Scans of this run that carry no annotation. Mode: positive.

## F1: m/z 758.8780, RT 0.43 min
m/e: 758.8836 676.8774 660.9056 594.8775 578.9031 562.9297 512.8738 496.9001 480.9268 464.9528 464.7844 414.8966 398.9235 382.9492 332.8922 316.9201 300.9463 292.8741 284.9738 234.9164 218.9428 202.9698 136.9401
I(rel): 1.00 0.04 0.37 0.22 0.74 0.32 0.02 0.36 0.61 0.13 0.02 0.10 0.26 0.09 0.08 0.68 0.46 0.02 0.04 0.15 0.29 0.02 0.18

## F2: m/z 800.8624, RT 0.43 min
m/e: 800.8616 758.8802 718.8668 702.8810 702.7280 636.8574 620.8857 604.7774 578.9075 554.8597 538.8851 522.9069 496.8996 480.9239 472.8589 464.9524 456.8777 440.9065 398.9271 382.9507 332.8949 316.9212 300.9481 292.8751 276.9024 234.9160 218.9429 136.9395
I(rel): 1.00 0.04 0.09 0.14 0.04 0.15 0.27 0.06 0.05 0.10 0.30 0.13 0.06 0.11 0.06 0.10 0.20 0.14 0.05 0.06 0.08 0.14 0.16 0.25 0.18 0.07 0.06 0.08

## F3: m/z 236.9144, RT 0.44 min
m/e: 236.9171 194.0963 176.8730 138.9384 136.9408
I(rel): 0.17 0.03 0.03 1.00 0.59

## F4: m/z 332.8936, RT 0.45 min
m/e: 332.8934 234.9173 136.9398
I(rel): 0.14 0.64 1.00

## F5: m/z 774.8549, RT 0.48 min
m/e: 774.8514 692.8604 676.8757 610.8447 594.8719 578.9010 512.8744 496.8971 495.3175 480.9243 414.8966 398.9222 382.9452 332.8916 316.9187 300.9447 234.9152 218.9415 136.9392
I(rel): 1.00 0.04 0.43 0.09 0.78 0.56 0.16 0.72 0.02 0.30 0.23 0.24 0.04 0.21 0.76 0.23 0.25 0.22 0.15

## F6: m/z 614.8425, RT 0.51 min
m/e: 570.8293 554.8077 532.8630 516.8796 516.8596 456.8725 456.8458 456.8140 425.1392 374.8295 358.8917 358.8517 352.8884 336.8858 334.8893 332.8969 318.9163 316.9190 276.8970 238.9050 236.9147 234.9188 210.8668 194.8883 178.8735 176.8755 138.9383 136.9420
I(rel): 0.26 1.00 0.23 0.28 0.44 0.30 0.25 0.25 0.32 0.21 0.21 0.39 0.27 0.25 0.25 0.28 0.46 0.31 0.23 0.18 0.34 0.22 0.20 0.20 0.52 0.61 0.24 0.32

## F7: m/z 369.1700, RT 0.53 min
m/e: 369.1660 333.2606 322.9979 309.1969 309.1081 309.0548 308.9680 308.9318 287.1555 287.1317 287.0518 286.9781 286.9559 286.9287 271.1748 271.0475 218.9491 204.9649 204.9296 202.9725 186.9946 144.9278 138.9375 136.9403 122.9657 122.9240 112.8961 105.0705
I(rel): 1.00 0.07 0.06 0.08 0.06 0.05 0.09 0.06 0.10 0.14 0.18 0.14 0.06 0.06 0.08 0.37 0.05 0.07 0.08 0.05 0.12 0.17 0.04 0.24 0.07 0.05 0.09 0.17

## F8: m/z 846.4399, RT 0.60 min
m/e: 846.4354 432.2351 415.2085 397.2003 295.1178 281.1380 135.0804 119.0855
I(rel): 0.15 0.40 1.00 0.02 0.03 0.10 0.05 0.15

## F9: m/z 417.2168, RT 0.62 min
m/e: 417.2152 399.1945 283.1461 137.0843 136.0841 135.0779 133.0632 121.0918 120.0886 119.0844 117.0714 92.0574 91.0563
I(rel): 1.00 0.02 0.02 0.02 0.03 0.05 0.02 0.13 0.52 0.77 0.03 0.02 0.02

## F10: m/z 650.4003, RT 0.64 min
m/e: 650.4033 454.1762 454.1607 453.1760 453.1554 438.1929 432.2345 415.2073 281.1374 219.1724 203.1392 119.0849
I(rel): 1.00 0.03 0.01 0.01 0.02 0.04 0.10 0.26 0.02 0.67 0.02 0.07

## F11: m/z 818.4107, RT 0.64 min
m/e: 818.4120 432.2360 415.2104 404.2047 387.1791 281.1363 135.0800 119.0853
I(rel): 0.23 0.55 1.00 0.14 0.25 0.08 0.03 0.14

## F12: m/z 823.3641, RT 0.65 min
m/e: 823.3655 453.1660 437.1922 435.7927 409.1598
I(rel): 0.29 0.09 1.00 0.02 0.18

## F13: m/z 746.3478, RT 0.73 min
m/e: 746.3463 432.2369 415.2107 332.1439 281.1376 135.0804 119.0852
I(rel): 0.05 0.55 1.00 0.03 0.06 0.04 0.13

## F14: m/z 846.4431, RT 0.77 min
m/e: 846.4368 432.2357 415.2090 281.1379 135.0798 119.0854
I(rel): 0.11 0.33 1.00 0.08 0.04 0.12

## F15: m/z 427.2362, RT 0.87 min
m/e: 427.2352 410.3170 409.2842 337.8671 323.0294 178.1144 134.0865 59.0622
I(rel): 1.00 0.05 0.02 0.03 0.03 0.01 0.01 0.40

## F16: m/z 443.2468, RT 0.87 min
m/e: 443.2518 425.3732 425.3542 407.3582 407.3414 398.1842 390.3050 389.3439 383.2562 383.1844 361.3556 360.9581 357.0080 339.0000 323.1999 321.1290 296.9470 278.9676 263.2404 244.9967 175.1050 147.1153 136.0820 135.0785 133.0660 120.0926 119.0862 59.0623
I(rel): 1.00 0.02 0.02 0.10 0.01 0.02 0.02 0.25 0.01 0.02 0.02 0.03 0.02 0.08 0.01 0.01 0.02 0.04 0.01 0.03 0.01 0.05 0.01 0.01 0.02 0.02 0.11 0.34

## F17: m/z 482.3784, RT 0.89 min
m/e: 482.3830 465.3549 447.3441 437.3648 429.3354 422.2214 422.1878 421.2224 419.3587 419.3344 411.3226 405.3365 401.3389 387.3304 383.3296 365.3183 333.2386 331.2629 319.2173 317.2456 315.2325 313.2505 299.2404 291.2303 287.1431 283.1715 279.2329 189.1579
I(rel): 0.52 0.93 1.00 0.07 0.87 0.26 0.05 0.05 0.04 0.06 0.42 0.07 0.20 0.13 0.06 0.04 0.04 0.07 0.03 0.05 0.09 0.04 0.06 0.06 0.04 0.10 0.13 0.06

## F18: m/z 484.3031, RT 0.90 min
m/e: 484.3050 467.3729 467.3262 466.3145 449.3599 431.3490 413.3408 403.3562 395.3298 389.3395 387.3315 385.3430 371.3249 333.2784 319.2310 317.2516 315.2325 305.2179 291.2343 283.1736 277.2126 273.2566 273.2174 205.1602 191.1433 189.1597 88.1125 88.0792
I(rel): 1.00 0.32 0.03 0.01 0.32 0.35 0.23 0.27 0.04 0.05 0.03 0.03 0.03 0.01 0.02 0.02 0.02 0.02 0.01 0.01 0.01 0.03 0.01 0.01 0.01 0.02 0.55 0.02

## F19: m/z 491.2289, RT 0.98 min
m/e: 491.2301 474.2590 473.3615 473.3298 456.2531 455.3470 455.3160 432.2262 431.2235 431.1458 409.3504 396.3134 394.3595 371.2100 371.1870 323.2607 311.1888 310.8884 283.0811 169.1037 135.0838 119.0834 59.0625
I(rel): 1.00 0.02 0.06 0.02 0.01 0.05 0.01 0.02 0.01 0.02 0.01 0.01 0.02 0.03 0.01 0.01 0.02 0.01 0.01 0.01 0.02 0.01 0.22

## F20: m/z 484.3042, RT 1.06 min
m/e: 484.3066 467.3702 449.3635 431.3514 424.1380 421.3631 413.3425 403.3599 397.1878 395.3292 389.3436 385.3445 349.2601 333.2823 327.2015 305.2510 303.2337 291.2342 279.2338 273.2464 263.1265 209.1513 203.1776 177.1124 175.1475 133.0851 89.0606 88.1127
I(rel): 0.46 1.00 0.67 0.77 0.03 0.15 0.40 0.41 0.03 0.05 0.09 0.05 0.04 0.04 0.17 0.04 0.03 0.04 0.04 0.04 0.03 0.03 0.03 0.05 0.03 0.10 0.04 0.34

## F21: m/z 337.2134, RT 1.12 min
m/e: 337.2105 279.0986 216.9524 214.9514 187.1071 159.1156 144.0954 133.0642 59.0621
I(rel): 1.00 0.02 0.08 0.05 0.06 0.05 0.02 0.17 0.52

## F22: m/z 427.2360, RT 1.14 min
m/e: 427.2363 344.9761 262.9842 119.0874 88.1121 59.0622
I(rel): 1.00 0.03 0.05 0.02 0.05 0.34

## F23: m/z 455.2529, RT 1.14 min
m/e: 455.2532 438.3291 420.3177 419.3416 402.2990 401.3512 274.9420 59.0624
I(rel): 1.00 0.04 0.03 0.10 0.04 0.04 0.03 0.72

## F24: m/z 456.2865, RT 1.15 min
m/e: 456.2837 439.3484 439.3394 439.2500 421.3388 421.3242 403.3248 397.1997 385.3050 375.3169 337.2075 279.2317 225.1744 223.1636 156.1371 135.0773 133.0610 109.1039 107.0894 102.1282 98.0964 88.1118 60.0664 59.0628
I(rel): 1.00 0.03 0.02 0.01 0.06 0.04 0.08 0.11 0.02 0.02 0.04 0.04 0.01 0.03 0.26 0.03 0.03 0.01 0.01 0.01 0.01 0.07 0.03 0.11

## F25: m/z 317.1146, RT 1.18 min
m/e: 317.1152 300.2563 299.1407 282.2472 274.9686 264.2392 256.9640 246.2310 236.2433 214.9608 196.9567 190.1679 178.1709 112.1165 110.1040 105.0707 98.9760 98.1057 95.0867 81.0703 69.0708 57.0749
I(rel): 1.00 0.28 0.02 0.25 0.03 0.16 0.57 0.05 0.04 0.02 0.04 0.03 0.02 0.02 0.01 0.02 0.11 0.02 0.03 0.03 0.06 0.02

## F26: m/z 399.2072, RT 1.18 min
m/e: 399.2083 356.9728 343.1223 340.2465 338.9670 274.9709 265.1346 264.1343 256.9643 209.1019 208.1034 200.1154 199.1060 199.0739 171.1155 157.0934 137.0874 136.0818 135.0780 134.0693 133.0621 120.0884 119.0839 107.0872 103.0300 101.0240 85.0323 59.0627
I(rel): 1.00 0.09 0.13 0.07 0.94 0.10 0.22 0.21 0.42 0.10 0.07 0.07 0.05 0.20 0.09 0.07 0.08 0.25 0.26 0.15 0.16 0.16 0.23 0.09 0.06 0.09 0.06 0.07

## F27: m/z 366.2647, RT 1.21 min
m/e: 366.2682 349.2971 349.2733 348.9872 348.2871 279.0826 201.0307 133.0838 88.1126
I(rel): 0.27 0.05 0.02 0.03 0.06 0.13 0.11 0.03 1.00

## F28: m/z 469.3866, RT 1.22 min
m/e: 452.3862 451.3871 451.3616 451.3013 433.3589 421.1057 415.3517 409.1830 405.3769 391.3475 320.2300 286.2389 285.2465 263.2319 258.1042 239.1480 191.1468 185.0735 184.0725 166.0584 105.1098 104.1057 86.0966
I(rel): 0.07 0.04 0.05 0.44 0.07 0.03 0.16 0.05 0.05 0.20 0.03 0.10 0.11 0.03 0.06 0.05 0.07 0.33 1.00 0.04 0.05 0.25 0.07

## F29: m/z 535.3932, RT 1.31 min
m/e: 535.3938 533.6960 526.3349 518.3998 518.2166 500.3783 432.9637 414.9477 339.2486 327.2307 277.2181 274.9762 256.9637 184.0709 161.1285 104.1075 88.1153
I(rel): 1.00 0.01 0.02 0.04 0.02 0.03 0.01 0.11 0.35 0.02 0.01 0.02 0.11 0.02 0.01 0.01 0.02

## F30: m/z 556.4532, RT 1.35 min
m/e: 556.4500 539.4272 521.4193 503.4028 485.4170 485.3999 485.3849 467.3803 407.3099 405.3719 391.3571 379.2846 375.3705 363.3067 361.2662 319.2569 315.2516 297.2382 293.2429 279.2344 263.2392 223.1680 221.1530 189.1609
I(rel): 0.17 0.42 1.00 0.34 0.03 0.04 0.04 0.04 0.04 0.03 0.09 0.10 0.03 0.03 0.03 0.03 0.03 0.03 0.03 0.03 0.03 0.05 0.03 0.02

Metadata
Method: positive mode
Run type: pooled QC
Data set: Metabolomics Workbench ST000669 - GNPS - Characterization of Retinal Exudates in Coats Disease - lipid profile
